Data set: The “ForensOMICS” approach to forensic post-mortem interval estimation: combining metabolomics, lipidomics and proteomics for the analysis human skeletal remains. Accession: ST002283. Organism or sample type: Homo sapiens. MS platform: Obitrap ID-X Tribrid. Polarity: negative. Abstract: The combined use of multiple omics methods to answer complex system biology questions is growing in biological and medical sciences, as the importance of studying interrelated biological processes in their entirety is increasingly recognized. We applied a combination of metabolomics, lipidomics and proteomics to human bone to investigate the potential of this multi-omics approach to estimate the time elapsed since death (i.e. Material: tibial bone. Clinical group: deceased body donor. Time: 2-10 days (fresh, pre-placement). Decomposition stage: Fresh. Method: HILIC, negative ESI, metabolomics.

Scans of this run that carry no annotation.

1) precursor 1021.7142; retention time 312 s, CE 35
102.059 48
128.861 55
174.163 68
344.772 79
511.767 84
590.961 77
597.297 85
610.565 85
667.613 95
810.941 100

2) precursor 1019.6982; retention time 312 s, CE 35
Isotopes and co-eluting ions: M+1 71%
134.858 39
160.796 43
163.047 42
177.868 47
240.995 46
253.967 48
281.247 100
399.121 52
475.664 56
744.634 56

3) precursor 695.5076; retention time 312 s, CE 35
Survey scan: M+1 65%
90.111 80
358.232 96
392.197 94
419.773 91
479.178 100

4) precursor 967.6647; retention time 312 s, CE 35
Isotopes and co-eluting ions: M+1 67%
143.814 61
181.212 65
599.720 86
621.541 88
649.183 94
723.188 100
880.403 83
949.490 99

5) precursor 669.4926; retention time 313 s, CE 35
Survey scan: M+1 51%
89.072 87
169.993 100
170.087 85
448.857 87
545.238 87

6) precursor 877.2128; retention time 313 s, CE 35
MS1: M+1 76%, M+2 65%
91.021 42
149.009 41
165.040 55
223.027 100
224.026 48
225.024 39
239.057 33
556.088 22
590.892 24
736.938 24

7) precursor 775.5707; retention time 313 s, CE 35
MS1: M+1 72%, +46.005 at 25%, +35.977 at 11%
167.107 12
185.117 10
237.816 9
250.773 12
253.216 17
281.247 12
539.358 20
624.194 13
662.817 11
775.569 100

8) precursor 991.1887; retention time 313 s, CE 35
135.150 64
149.918 74
231.737 83
233.826 100
242.797 76
243.281 79
297.242 91
342.778 90
611.946 90
778.606 93

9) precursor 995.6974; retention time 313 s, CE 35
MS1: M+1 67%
100.933 28
107.846 33
124.133 33
134.084 36
244.006 42
255.232 100
309.139 43
331.399 46
830.868 64

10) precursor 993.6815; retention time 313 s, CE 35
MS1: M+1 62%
100.933 69
101.848 59
172.925 58
202.209 65
253.216 100
255.232 83
361.235 80
458.375 71
657.182 72
850.485 73

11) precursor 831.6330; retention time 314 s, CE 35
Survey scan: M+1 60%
151.112 14
215.128 12
255.231 13
281.247 31
297.240 11
340.986 13
366.195 12
567.389 12
721.947 13
831.631 100

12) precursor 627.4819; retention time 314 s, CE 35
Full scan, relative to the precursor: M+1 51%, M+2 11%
145.129 92
170.078 98
290.897 100
343.249 97

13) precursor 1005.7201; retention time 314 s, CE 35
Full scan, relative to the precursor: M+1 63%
174.147 60
254.246 72
279.231 100
281.246 99
297.243 64
329.231 71
440.728 60
525.545 62
664.993 63
782.497 77

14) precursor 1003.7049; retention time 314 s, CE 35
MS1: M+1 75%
125.901 70
186.792 87
255.231 100
275.786 98
281.248 80
295.223 80
321.833 79
337.729 76
348.736 85
858.264 88

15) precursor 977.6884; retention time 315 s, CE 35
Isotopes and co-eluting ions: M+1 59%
133.077 54
142.139 50
169.807 57
170.902 56
218.145 56
255.231 100
400.747 75
519.363 82
641.952 75
718.167 69

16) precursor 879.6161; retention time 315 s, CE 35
91.022 25
93.000 9
149.009 18
165.040 59
223.027 100
224.027 25
225.023 23
235.807 13
239.058 32
833.578 31

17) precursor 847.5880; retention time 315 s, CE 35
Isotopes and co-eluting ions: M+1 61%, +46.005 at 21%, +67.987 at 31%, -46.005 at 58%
113.987 19
125.097 22
168.034 21
255.232 47
346.363 27
512.970 26
726.023 28
731.851 27
779.601 83
847.590 100

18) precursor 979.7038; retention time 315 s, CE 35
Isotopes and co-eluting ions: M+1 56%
143.835 72
190.189 77
206.010 74
312.023 80
436.330 84
457.807 84
529.720 85
620.753 80
740.876 100
931.307 97

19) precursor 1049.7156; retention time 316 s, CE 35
222.847 85
223.204 82
555.671 83
616.484 98
676.045 94
769.413 100
777.795 90
796.739 80
984.045 84
1031.522 85

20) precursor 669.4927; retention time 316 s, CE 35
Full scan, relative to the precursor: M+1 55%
120.076 72
255.231 89
269.219 71
270.985 72
278.795 66
438.458 74
529.600 100

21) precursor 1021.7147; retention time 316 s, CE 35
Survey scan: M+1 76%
171.013 58
196.148 55
261.230 54
281.247 100
293.211 79
296.792 53
343.785 56
432.683 52
459.887 53
871.221 66

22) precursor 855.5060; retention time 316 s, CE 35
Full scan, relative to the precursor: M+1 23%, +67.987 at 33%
108.939 27
112.985 100
114.086 27
152.914 36
159.068 35
199.937 46
550.261 44
557.878 56
659.513 55

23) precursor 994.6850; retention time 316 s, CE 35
115.106 21
161.915 27
175.018 30
255.231 100
497.141 37
530.169 36
569.458 41
656.452 35
786.029 36

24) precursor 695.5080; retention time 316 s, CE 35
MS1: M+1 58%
84.985 100
89.942 93
119.092 90
146.120 85
175.019 74
343.199 97
466.213 89
509.425 84
644.290 94

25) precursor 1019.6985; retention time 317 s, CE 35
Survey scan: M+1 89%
281.247 100
285.156 64
289.158 53
293.212 49
306.345 49
436.912 58
674.214 52
676.590 54
826.970 65
969.866 53

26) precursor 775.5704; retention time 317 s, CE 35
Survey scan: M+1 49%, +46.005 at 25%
109.891 9
140.120 9
206.199 12
218.783 12
281.247 14
445.224 13
775.570 100

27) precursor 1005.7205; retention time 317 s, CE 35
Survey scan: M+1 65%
114.997 57
235.092 58
279.231 100
281.246 74
293.210 69
519.768 68
609.323 78
785.583 77
923.898 62
941.006 65

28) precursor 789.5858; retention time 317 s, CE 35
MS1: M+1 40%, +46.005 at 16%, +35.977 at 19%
173.081 19
217.106 13
279.232 10
281.247 12
295.227 20
335.304 10
378.248 10
468.194 11
762.267 11
789.586 100

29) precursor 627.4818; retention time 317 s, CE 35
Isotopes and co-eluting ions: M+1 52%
119.866 100
225.839 81
397.966 90
453.266 97
555.940 92

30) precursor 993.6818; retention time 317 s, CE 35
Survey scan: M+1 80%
115.920 80
236.107 90
253.215 99
255.231 100
284.084 88
374.870 92
527.669 86
598.730 81
599.437 92

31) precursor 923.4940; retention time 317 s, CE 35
112.985 100
141.161 59
170.812 65
180.151 74
281.263 76
326.668 77
438.432 92
593.835 79
631.854 87
706.729 81

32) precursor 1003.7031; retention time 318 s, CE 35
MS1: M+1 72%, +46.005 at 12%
190.090 38
199.074 40
219.099 40
281.247 100
287.163 48
290.205 44
297.242 52
395.122 53
589.380 48
696.441 48

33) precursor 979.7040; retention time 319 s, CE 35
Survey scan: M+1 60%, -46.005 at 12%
107.075 28
253.216 72
255.231 100
346.235 48
517.125 56
694.347 57

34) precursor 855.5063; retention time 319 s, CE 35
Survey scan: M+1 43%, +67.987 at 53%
112.985 100
228.172 22
236.265 25
238.123 25
241.885 29
472.239 24
549.949 27
638.112 28
659.512 54
678.761 25

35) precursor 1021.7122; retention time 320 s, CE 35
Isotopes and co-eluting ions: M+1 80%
113.999 22
198.838 28
209.126 27
279.231 58
281.247 100
429.741 33

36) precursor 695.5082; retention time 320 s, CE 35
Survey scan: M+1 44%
80.091 31
81.052 34
102.007 36
212.753 41
281.247 100
293.210 47
657.572 37

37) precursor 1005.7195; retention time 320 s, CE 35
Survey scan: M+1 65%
107.119 50
181.801 80
274.802 75
309.348 98
358.681 73
386.201 100
489.859 87
669.853 93
776.775 86
915.872 87

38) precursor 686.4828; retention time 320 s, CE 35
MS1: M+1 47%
170.035 30
267.161 29
342.165 28
480.296 41
508.325 100
640.421 100
651.035 34

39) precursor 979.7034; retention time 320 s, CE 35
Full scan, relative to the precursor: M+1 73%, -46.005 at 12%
102.898 37
110.967 40
143.131 55
223.027 64
234.180 68
255.232 100
267.775 66
477.410 67
676.407 68

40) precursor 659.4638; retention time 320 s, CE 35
366.872 5
375.237 14
376.240 13
463.287 12
480.296 36
481.298 100
543.558 5
557.506 5
577.385 5
613.394 71

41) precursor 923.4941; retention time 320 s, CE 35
112.985 100
249.025 53
286.690 50
324.255 55
340.117 66
351.805 53
398.009 53
486.500 56
719.642 56
731.562 59

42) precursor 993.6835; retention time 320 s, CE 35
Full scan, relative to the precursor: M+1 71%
255.231 100
370.422 58
536.500 55
542.079 52
671.925 54
769.139 58
776.802 55
914.181 55
946.812 56
960.141 53

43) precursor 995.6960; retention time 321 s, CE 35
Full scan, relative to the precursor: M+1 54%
160.104 36
177.993 45
184.172 47
219.974 42
231.211 45
250.899 45
255.231 100
292.888 48
451.416 49
781.238 67

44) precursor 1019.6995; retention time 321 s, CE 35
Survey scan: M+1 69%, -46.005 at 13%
220.837 53
281.246 100
295.227 83
327.742 57
579.412 53
582.313 52
620.213 57
675.169 68
821.308 61
859.199 65

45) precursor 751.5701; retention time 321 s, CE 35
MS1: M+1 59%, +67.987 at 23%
95.910 9
99.063 8
99.953 9
110.869 9
112.985 14
169.123 16
251.927 16
285.919 16
628.458 18
751.569 100

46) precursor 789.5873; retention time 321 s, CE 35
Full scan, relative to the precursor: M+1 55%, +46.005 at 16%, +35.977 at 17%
111.081 10
155.107 8
158.012 9
174.934 9
253.216 12
278.934 10
377.122 11
633.662 11
648.505 13
789.585 100

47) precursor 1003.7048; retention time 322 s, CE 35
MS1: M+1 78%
99.929 33
223.897 50
237.778 54
238.256 57
272.991 69
281.247 100

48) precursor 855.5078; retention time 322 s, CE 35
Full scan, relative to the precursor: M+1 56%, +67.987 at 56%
112.985 100
174.894 34
191.918 32
195.017 38
209.100 34
298.975 38
320.655 40
339.222 44
482.246 38
694.731 44

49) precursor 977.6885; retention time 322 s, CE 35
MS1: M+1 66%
112.985 68
123.049 60
169.879 86
255.232 99
295.227 100
340.142 94
403.191 87
549.052 87
614.867 78
625.892 95

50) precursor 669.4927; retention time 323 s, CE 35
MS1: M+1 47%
124.985 19
164.025 19
255.232 100
293.211 62
484.360 22

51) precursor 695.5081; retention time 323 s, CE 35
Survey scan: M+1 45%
178.940 16
181.090 15
281.247 100
293.210 46
546.165 17
596.783 18

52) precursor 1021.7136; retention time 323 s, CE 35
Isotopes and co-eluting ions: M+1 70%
279.232 42
281.247 100
288.691 34
293.210 54
339.103 34
341.002 35
532.468 54
533.835 40
551.198 38
608.047 39

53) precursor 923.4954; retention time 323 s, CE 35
112.985 100
117.046 57
119.022 53
119.027 65
120.891 55
189.802 71
217.808 80
442.008 84
511.195 84
553.606 89

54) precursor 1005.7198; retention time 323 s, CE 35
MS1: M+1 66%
158.082 47
281.247 100
283.015 50
311.382 55
379.753 52
571.597 55
574.648 49
643.051 58
728.854 54
885.204 56

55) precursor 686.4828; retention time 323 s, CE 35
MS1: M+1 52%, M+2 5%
112.985 16
179.865 15
381.401 16
413.076 16
415.221 16
428.129 15
462.285 17
480.294 20
508.326 100
640.422 81

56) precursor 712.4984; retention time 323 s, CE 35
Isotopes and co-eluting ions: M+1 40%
114.904 97
157.101 83
212.053 83
214.241 89
278.778 100
415.402 81
470.853 96

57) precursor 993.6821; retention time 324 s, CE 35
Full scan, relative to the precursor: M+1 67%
200.013 71
252.832 77
253.216 96
255.232 100
329.050 77
333.226 85
396.400 92
458.722 81
628.710 81
788.854 91

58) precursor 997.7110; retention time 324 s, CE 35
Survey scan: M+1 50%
235.844 43
255.232 100
343.955 44
376.738 40
384.461 41
430.266 40
538.440 38
546.400 38
957.265 45
995.709 44

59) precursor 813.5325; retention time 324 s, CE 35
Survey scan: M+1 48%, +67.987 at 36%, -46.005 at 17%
90.022 14
100.933 33
112.985 100
213.184 32
304.022 35
331.209 32
337.972 36
397.897 35
685.525 76

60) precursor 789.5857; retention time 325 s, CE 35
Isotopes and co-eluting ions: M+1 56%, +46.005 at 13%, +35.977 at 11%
181.122 13
250.830 9
253.216 22
281.247 18
295.227 9
530.832 9
553.372 20
686.386 9
776.350 9
789.585 100

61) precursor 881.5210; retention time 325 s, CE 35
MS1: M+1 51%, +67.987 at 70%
112.985 100
121.025 31
142.824 27
262.707 34
358.043 35
415.885 34
443.769 42
493.729 41
583.938 40
685.525 65

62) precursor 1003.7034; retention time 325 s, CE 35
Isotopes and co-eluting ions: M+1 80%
104.979 47
125.918 50
148.995 60
157.823 58
281.247 100
384.475 67
420.907 69
440.862 80
738.985 88
762.521 84

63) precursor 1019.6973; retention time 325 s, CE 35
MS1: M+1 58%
160.933 51
180.197 78
194.947 62
281.247 100
293.212 86
480.265 78
695.366 82
706.718 70
733.652 68
978.536 81

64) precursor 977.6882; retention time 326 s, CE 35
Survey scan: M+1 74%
129.898 61
130.969 74
133.997 58
253.217 100
255.231 71
360.298 83
376.274 81
478.752 77
860.507 82
975.541 82

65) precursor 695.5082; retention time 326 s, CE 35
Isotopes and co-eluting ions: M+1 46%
110.131 8
118.858 8
212.007 11
281.247 100
293.211 54
469.860 10
602.936 8

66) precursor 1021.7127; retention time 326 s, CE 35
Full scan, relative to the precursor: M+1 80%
220.269 89
246.220 88
281.247 97
293.210 100
295.228 92
326.070 91
521.196 88
703.202 86
799.629 90
982.219 94

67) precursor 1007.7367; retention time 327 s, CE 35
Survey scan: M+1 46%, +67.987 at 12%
131.051 76
178.917 73
215.809 69
236.041 81
266.872 81
398.436 85
518.985 100
574.676 78
884.061 76
969.150 79

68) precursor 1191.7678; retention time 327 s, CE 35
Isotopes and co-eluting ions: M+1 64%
147.011 20
221.153 44
597.535 29
844.496 26
915.596 100
932.294 28
964.341 36
969.607 92
1006.603 30
1128.838 29

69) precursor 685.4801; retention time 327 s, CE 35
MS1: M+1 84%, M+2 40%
107.894 37
281.248 38
304.983 49
390.444 35
421.920 40
505.316 47
507.319 94
566.680 41
575.827 34
639.416 100

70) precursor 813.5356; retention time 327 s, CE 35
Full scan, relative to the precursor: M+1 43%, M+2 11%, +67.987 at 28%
112.985 100
272.051 15
476.768 16
505.158 17
663.102 15
673.325 17
685.527 66
696.981 18
771.168 14
802.419 18

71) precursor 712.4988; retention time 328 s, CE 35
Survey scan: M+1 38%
129.090 77
284.859 87
458.086 80
638.729 94
648.336 100

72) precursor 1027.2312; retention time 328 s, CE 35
223.027 100
329.387 59
342.359 80
366.784 59
418.483 65
458.966 65
529.640 70
635.175 66
722.084 75
814.328 67

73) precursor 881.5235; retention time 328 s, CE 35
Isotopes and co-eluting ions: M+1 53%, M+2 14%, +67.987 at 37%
112.985 100
167.889 20
180.972 28
226.094 34
227.831 23
255.233 26
261.980 22
290.820 22
457.313 23
685.527 46

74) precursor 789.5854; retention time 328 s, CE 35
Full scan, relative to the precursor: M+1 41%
181.122 6
197.117 21
225.112 10
227.200 6
253.216 10
281.247 26
525.342 13
552.877 6
715.823 6
789.586 100

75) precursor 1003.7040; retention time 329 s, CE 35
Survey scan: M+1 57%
177.791 47
229.080 48
235.878 62
281.247 100
295.227 67
554.486 65
584.392 60
900.704 65
907.010 67
939.686 76

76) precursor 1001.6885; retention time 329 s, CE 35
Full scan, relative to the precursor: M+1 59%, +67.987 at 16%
120.014 30
126.874 28
164.926 47
185.200 40
281.248 100
339.863 44
702.760 42
852.379 55
900.109 49
962.541 47

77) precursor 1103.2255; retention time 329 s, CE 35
107.984 42
109.959 40
113.878 50
183.859 61
207.057 62
243.260 68
373.044 99
524.977 79
881.754 100

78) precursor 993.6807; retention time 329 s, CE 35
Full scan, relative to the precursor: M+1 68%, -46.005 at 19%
186.173 56
252.172 60
255.232 100
288.325 53
495.075 57
574.982 59
591.909 81
605.600 58
826.144 59
836.027 60

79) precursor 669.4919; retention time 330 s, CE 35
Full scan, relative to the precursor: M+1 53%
103.966 45
141.020 44
152.059 47
188.922 50
202.043 47
227.162 50
255.232 100
278.188 51
293.210 81
362.195 54

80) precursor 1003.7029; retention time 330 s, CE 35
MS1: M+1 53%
146.822 32
148.123 28
164.912 35
275.115 34
281.247 100
295.226 46
298.840 34
518.785 37
599.022 39
722.492 36

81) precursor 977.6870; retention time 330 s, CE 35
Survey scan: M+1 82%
107.885 35
112.984 38
252.002 56
253.216 76
255.231 100
336.138 60
462.517 61
738.132 57

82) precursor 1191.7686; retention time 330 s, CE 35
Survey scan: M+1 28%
182.825 48
195.893 45
266.262 54
416.979 50
437.178 58
702.763 58
705.651 66
907.025 62
915.597 100
1035.535 68

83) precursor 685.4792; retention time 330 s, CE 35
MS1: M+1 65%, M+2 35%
112.985 35
157.800 33
192.990 33
209.023 36
260.724 30
281.246 43
505.320 54
507.319 100
639.418 32
674.583 34

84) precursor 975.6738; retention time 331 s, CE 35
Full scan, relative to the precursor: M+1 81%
144.978 36
197.250 42
222.911 41
255.231 100
281.849 44
284.116 36
293.209 52
306.984 43
575.012 43
919.888 49

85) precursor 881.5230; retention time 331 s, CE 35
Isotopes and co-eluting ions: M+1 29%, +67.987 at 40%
112.985 100
147.145 69
156.066 81
225.812 65
257.767 77
267.089 65
365.059 72
525.307 80
569.100 81
669.913 77

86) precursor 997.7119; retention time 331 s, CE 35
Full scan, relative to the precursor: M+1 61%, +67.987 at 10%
114.850 33
215.042 57
216.979 51
232.975 58
235.207 48
253.216 53
255.232 100
308.976 51
369.829 57
376.346 66

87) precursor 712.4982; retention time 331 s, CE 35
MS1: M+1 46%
102.122 86
109.049 81
136.086 82
166.968 87
188.108 100
277.967 93

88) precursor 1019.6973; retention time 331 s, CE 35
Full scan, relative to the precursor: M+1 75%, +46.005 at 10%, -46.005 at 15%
107.015 37
178.061 53
192.871 56
204.975 55
279.231 86
281.247 100
290.000 71
342.911 66
600.164 59
606.810 63

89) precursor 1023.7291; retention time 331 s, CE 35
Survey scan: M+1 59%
180.143 39
265.861 50
281.247 100
293.211 56
295.227 73
297.241 58
394.400 44
499.834 41
812.737 53
844.304 47

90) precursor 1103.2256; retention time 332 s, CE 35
152.881 56
162.891 60
175.139 60
183.225 63
275.991 70
310.047 71
712.434 78
819.743 79
969.144 100

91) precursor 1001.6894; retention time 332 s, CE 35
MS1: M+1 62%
246.174 21
274.074 22
281.247 100
295.227 33
318.316 23
434.904 22
633.950 27
706.831 24
919.672 33
937.671 32

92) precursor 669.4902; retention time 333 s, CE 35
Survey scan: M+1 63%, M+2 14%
91.102 45
241.161 57
255.232 100
324.120 51
370.104 50
377.036 49
614.598 54
635.635 64

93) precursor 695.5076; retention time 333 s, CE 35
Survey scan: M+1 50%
84.873 36
119.931 37
127.943 36
167.072 40
281.247 100
282.251 40
294.215 48
298.698 36
447.216 37
467.063 34

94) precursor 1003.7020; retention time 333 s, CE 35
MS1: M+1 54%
120.885 30
178.973 38
197.784 36
244.075 36
248.999 43
281.247 100
293.211 47
303.376 43
640.573 46
817.654 45

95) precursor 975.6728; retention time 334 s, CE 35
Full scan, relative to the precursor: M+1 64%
97.077 28
143.904 28
214.839 33
217.762 41
255.232 100
283.762 41
511.339 35
599.389 41
940.488 47

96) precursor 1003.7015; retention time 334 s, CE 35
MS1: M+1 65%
246.197 73
266.246 73
281.247 100
370.181 85
433.910 76
446.059 75
587.534 95
618.254 92
697.758 87
862.963 84

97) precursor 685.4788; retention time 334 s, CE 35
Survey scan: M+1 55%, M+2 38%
98.918 30
112.985 63
145.079 31
156.094 33
178.823 32
190.915 36
229.076 32
369.989 46
507.319 100
639.417 74

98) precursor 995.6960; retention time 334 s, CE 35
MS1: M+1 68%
100.933 31
104.899 34
121.865 34
150.891 39
153.942 37
204.826 39
253.217 44
255.232 100
265.150 38
345.303 45

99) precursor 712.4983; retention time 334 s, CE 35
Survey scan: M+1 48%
86.873 73
108.844 94
155.186 82
216.159 82
400.918 86
402.710 93
418.842 100
419.731 94
465.697 96

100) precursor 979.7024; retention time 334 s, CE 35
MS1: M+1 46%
202.959 86
281.248 86
304.024 88
336.672 77
429.497 70
533.608 80
642.423 81
854.362 82
873.312 100
887.869 83

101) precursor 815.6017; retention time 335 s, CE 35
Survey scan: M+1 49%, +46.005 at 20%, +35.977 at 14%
179.107 8
197.117 16
253.216 19
279.231 7
281.247 13
367.017 5
420.990 4
551.357 5
651.011 5
815.601 100

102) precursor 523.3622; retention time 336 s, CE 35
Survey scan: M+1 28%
83.974 91
112.985 100
136.172 84
190.805 98
194.995 73

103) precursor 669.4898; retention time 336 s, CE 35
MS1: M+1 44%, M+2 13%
104.100 82
105.980 80
155.927 87
165.940 72
328.061 84
344.063 83
383.363 83
474.218 73
486.674 85
648.909 100

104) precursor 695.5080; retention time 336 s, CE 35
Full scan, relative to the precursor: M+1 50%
85.119 78
88.022 72
92.915 81
165.970 76
166.172 75
281.247 100
411.205 77
427.180 79
555.109 82
683.936 92

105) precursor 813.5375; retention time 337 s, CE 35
112.985 100
144.941 61
178.898 78
232.059 96
284.711 81
390.456 83
406.670 92
420.509 86
601.119 85
744.687 89

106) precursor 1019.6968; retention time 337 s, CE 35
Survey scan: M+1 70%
143.074 34
223.131 58
246.019 44
257.891 46
281.246 100
384.235 46
539.835 58
687.791 55
800.948 58
980.724 50

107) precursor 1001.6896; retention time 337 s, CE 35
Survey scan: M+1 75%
255.231 30
258.088 29
279.326 29
281.247 100
341.128 30
343.159 32
726.289 33
907.708 39
937.672 41
989.569 29

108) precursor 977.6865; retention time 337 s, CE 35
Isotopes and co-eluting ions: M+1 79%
113.057 31
138.039 35
154.871 40
255.231 100
259.792 54
313.226 50
402.861 48
554.074 54
912.868 61

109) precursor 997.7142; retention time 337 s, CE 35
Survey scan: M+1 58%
255.232 100
281.247 51
292.080 45
337.000 51
349.677 50
433.705 42
438.132 42
462.565 45
633.966 48
700.356 46

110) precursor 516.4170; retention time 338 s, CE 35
89.050 76
129.849 100
158.084 78
203.191 80
340.894 83
372.906 83

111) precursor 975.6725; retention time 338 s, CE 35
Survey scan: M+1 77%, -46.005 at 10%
163.179 42
210.052 39
255.231 100
286.738 40
307.834 44
329.731 48
408.387 48
544.671 43
547.790 51
784.777 53

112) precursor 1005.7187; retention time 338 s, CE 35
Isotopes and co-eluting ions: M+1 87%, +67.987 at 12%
118.906 43
119.014 57
122.961 59
197.897 55
281.248 100
362.675 64

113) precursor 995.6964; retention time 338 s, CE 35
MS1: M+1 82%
104.893 30
130.934 30
133.123 31
162.920 28
164.074 31
208.129 43
236.733 38
255.231 100
261.855 39
350.897 41

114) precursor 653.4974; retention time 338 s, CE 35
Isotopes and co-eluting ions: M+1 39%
81.961 90
85.889 88
91.914 82
125.069 83
129.036 85
189.225 86
206.931 96
255.911 92
260.005 100
548.049 100

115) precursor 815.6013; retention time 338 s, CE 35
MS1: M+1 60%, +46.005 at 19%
161.096 5
179.107 10
196.817 4
197.117 15
253.216 20
281.247 17
551.355 5
579.388 9
647.338 6
815.601 100

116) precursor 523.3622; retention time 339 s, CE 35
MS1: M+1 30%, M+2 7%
90.087 94
115.977 76
259.308 86
300.863 89
391.232 100

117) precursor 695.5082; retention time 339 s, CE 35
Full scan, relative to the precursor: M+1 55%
98.045 76
177.180 91
199.913 82
208.192 75
281.247 100
416.093 92
522.366 91

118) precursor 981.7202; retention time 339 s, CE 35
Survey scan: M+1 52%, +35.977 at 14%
100.933 64
144.109 70
159.910 66
253.216 87
332.755 91
353.681 98
432.832 90
437.280 99
492.756 100
576.830 81
